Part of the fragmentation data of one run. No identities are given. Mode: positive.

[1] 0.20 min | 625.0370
623.0320 : 18 / 622.0290 : 100 / 558.0163 : 4 / 540.0059 : 10 / 477.9894 : 4

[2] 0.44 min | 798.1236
622.0299 : 19 / 177.1018 : 23 / 161.0783 : 12 / 160.0752 : 100

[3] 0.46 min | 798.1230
622.0286 : 13 / 177.1020 : 23 / 161.0779 : 13 / 160.0751 : 100

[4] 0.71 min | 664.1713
664.1746 : 26 / 622.0280 : 22 / 568.1926 : 10 / 567.1993 : 25 / 566.1940 : 100 / 548.1824 : 7 / 535.1302 : 11 / 503.1635 : 5 / 491.1606 : 9 / 439.1487 : 7 / 438.1550 : 17 / 437.1519 : 64 / 293.0998 : 17 / 288.0632 : 4 / 261.1257 : 4 / 259.1102 : 6 / 231.0440 : 6 / 177.0325 : 16

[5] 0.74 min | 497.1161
437.1554 : 20 / 428.0352 : 7 / 348.0690 : 17 / 334.1227 : 5 / 294.1019 : 6 / 293.0969 : 12 / 261.1263 : 8 / 184.0966 : 5 / 177.0320 : 22 / 159.0561 : 5 / 137.0635 : 14 / 136.0606 : 100 / 130.0505 : 9 / 84.0452 : 5

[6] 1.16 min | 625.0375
623.0319 : 18 / 622.0290 : 100 / 558.0161 : 4 / 540.0057 : 11 / 477.9889 : 4

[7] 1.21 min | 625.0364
623.0318 : 18 / 622.0289 : 100 / 558.0161 : 4 / 540.0056 : 11 / 477.9894 : 4

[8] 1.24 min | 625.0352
623.0319 : 18 / 622.0287 : 100 / 558.0169 : 4 / 540.0056 : 11 / 477.9892 : 4

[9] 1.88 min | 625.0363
623.0315 : 18 / 622.0294 : 100 / 558.0175 : 4 / 540.0063 : 11 / 477.9893 : 5

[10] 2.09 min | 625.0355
623.0321 : 18 / 622.0290 : 100 / 558.0169 : 4 / 540.0054 : 12 / 477.9883 : 4

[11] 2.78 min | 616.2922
558.0184 : 49 / 540.0054 : 100 / 477.9893 : 50 / 475.9917 : 37 / 457.9826 : 8 / 455.9862 : 23 / 415.9735 : 15 / 413.9806 : 20 / 393.9710 : 28 / 353.9614 : 9 / 351.9601 : 11 / 331.9527 : 11 / 311.9468 : 7 / 309.9529 : 6 / 290.9262 : 9 / 289.9461 : 7 / 129.1000 : 6

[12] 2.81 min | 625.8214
624.0338 : 18 / 623.0319 : 100 / 622.0281 : 47 / 558.0156 : 3 / 541.0089 : 9 / 540.0062 : 10 / 478.9904 : 4 / 477.9870 : 4 / 393.9679 : 3

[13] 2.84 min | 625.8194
624.0345 : 18 / 623.0311 : 100 / 622.0284 : 49 / 559.0211 : 4 / 558.0137 : 4 / 541.0091 : 9 / 540.0055 : 9 / 477.9920 : 5 / 475.9928 : 4

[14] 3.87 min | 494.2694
494.2692 : 100 / 492.2624 : 6 / 491.7600 : 11 / 491.2609 : 17 / 133.0862 : 5

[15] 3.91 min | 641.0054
602.0229 : 29 / 544.2537 : 16 / 543.2578 : 32 / 542.2510 : 100 / 541.2305 : 6 / 540.2422 : 9 / 524.2374 : 6 / 522.2537 : 6

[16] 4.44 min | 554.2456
554.2458 : 100 / 540.2368 : 1 / 538.2383 : 1 / 537.2398 : 2 / 536.2357 : 8 / 518.2261 : 3 / 500.2143 : 2 / 413.2637 : 1

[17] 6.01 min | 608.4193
468.2663 : 7 / 467.2682 : 24 / 451.2614 : 4 / 450.2599 : 13 / 449.2575 : 52 / 447.2448 : 8 / 432.2498 : 5 / 431.2465 : 19 / 413.2331 : 6 / 403.2719 : 6 / 359.2848 : 4 / 358.2824 : 26 / 357.2787 : 100 / 275.1976 : 5 / 247.1690 : 5 / 221.1515 : 4 / 161.1312 : 4 / 149.1306 : 4

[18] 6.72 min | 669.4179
669.4186 : 100 / 622.0274 : 2

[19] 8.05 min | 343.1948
343.1927 : 100 / 128.9853 : 5

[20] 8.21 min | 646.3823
391.2260 : 4 / 367.2264 : 5 / 326.2206 : 22 / 325.2161 : 93 / 269.1532 : 3 / 262.1516 : 9 / 261.1479 : 53 / 218.1255 : 14 / 217.1221 : 100 / 177.0907 : 5 / 175.1120 : 7 / 161.0595 : 22

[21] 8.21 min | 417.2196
326.2187 : 30 / 325.2171 : 100 / 175.1102 : 4 / 98.9768 : 7

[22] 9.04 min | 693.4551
693.4528 : 100 / 506.3579 : 7 / 505.3538 : 16 / 438.2143 : 5 / 437.2177 : 11

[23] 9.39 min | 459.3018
403.2465 : 10 / 348.1809 : 25 / 347.1779 : 100 / 292.1170 : 30 / 291.1155 : 100 / 236.0537 : 11 / 235.0513 : 71 / 159.0206 : 9 / 147.1198 : 5

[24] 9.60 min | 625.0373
623.0318 : 18 / 622.0291 : 100 / 558.0168 : 4 / 540.0062 : 11 / 477.9901 : 4

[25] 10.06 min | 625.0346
623.0322 : 18 / 622.0295 : 100 / 558.0175 : 4 / 540.0062 : 11 / 477.9896 : 4

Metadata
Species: Mus musculus
MS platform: impact
Preparation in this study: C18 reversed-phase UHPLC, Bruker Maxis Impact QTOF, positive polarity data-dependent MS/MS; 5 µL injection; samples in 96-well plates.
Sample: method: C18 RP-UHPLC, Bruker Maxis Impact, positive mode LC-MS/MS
